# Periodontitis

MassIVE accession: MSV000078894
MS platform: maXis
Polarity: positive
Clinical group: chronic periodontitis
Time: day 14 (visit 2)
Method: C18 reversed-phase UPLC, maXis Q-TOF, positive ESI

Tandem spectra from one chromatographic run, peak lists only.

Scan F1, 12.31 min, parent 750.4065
LARGE (>25%) | 709.379 710.383 711.381
MEDIUM (5-25%) | 76.059 158.967 226.952 479.784 655.460 693.353 712.379 713.372 714.386 746.599 747.493

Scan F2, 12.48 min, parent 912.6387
LARGE (>25%) | 912.642
MEDIUM (5-25%) | 226.951 293.175 330.176 351.107 494.566 520.821 522.602 548.808 640.747 841.559 842.549 909.578 909.651

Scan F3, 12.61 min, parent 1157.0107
LARGE (>25%) | 494.564 495.564
MEDIUM (5-25%) | 226.951 496.562 737.596 798.316 832.271 1157.012
SMALL (<5%) | 158.961 362.911 376.953 1076.637 1098.612

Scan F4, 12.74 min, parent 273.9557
LARGE (>25%) | 140.917 158.929 186.923 214.919 232.929 250.937
MEDIUM (5-25%) | 176.938 190.944 198.932 204.935 208.954 210.955 221.947 234.953

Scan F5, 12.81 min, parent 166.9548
LARGE (>25%) | 125.986 143.998
MEDIUM (5-25%) | 96.053 109.954 116.934 117.956 124.975 133.983 137.946 142.984 144.076 146.119 152.996 162.009

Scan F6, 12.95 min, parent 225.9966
LARGE (>25%) | 138.964 166.959 174.987 184.970
MEDIUM (5-25%) | 101.950 104.958 120.952 142.963 145.928 156.973 185.971 186.954 202.980 207.986

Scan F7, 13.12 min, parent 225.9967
LARGE (>25%) | 138.964 174.985 184.969
MEDIUM (5-25%) | 120.953 156.975 163.940 166.960 185.969 186.954 193.949 200.951 204.968 207.987 210.944

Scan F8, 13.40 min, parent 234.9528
LARGE (>25%) | 198.931 234.951
MEDIUM (5-25%) | 150.969 167.917 168.927 168.974 186.938 191.942 193.952 200.949 212.967 213.923 216.941 218.940
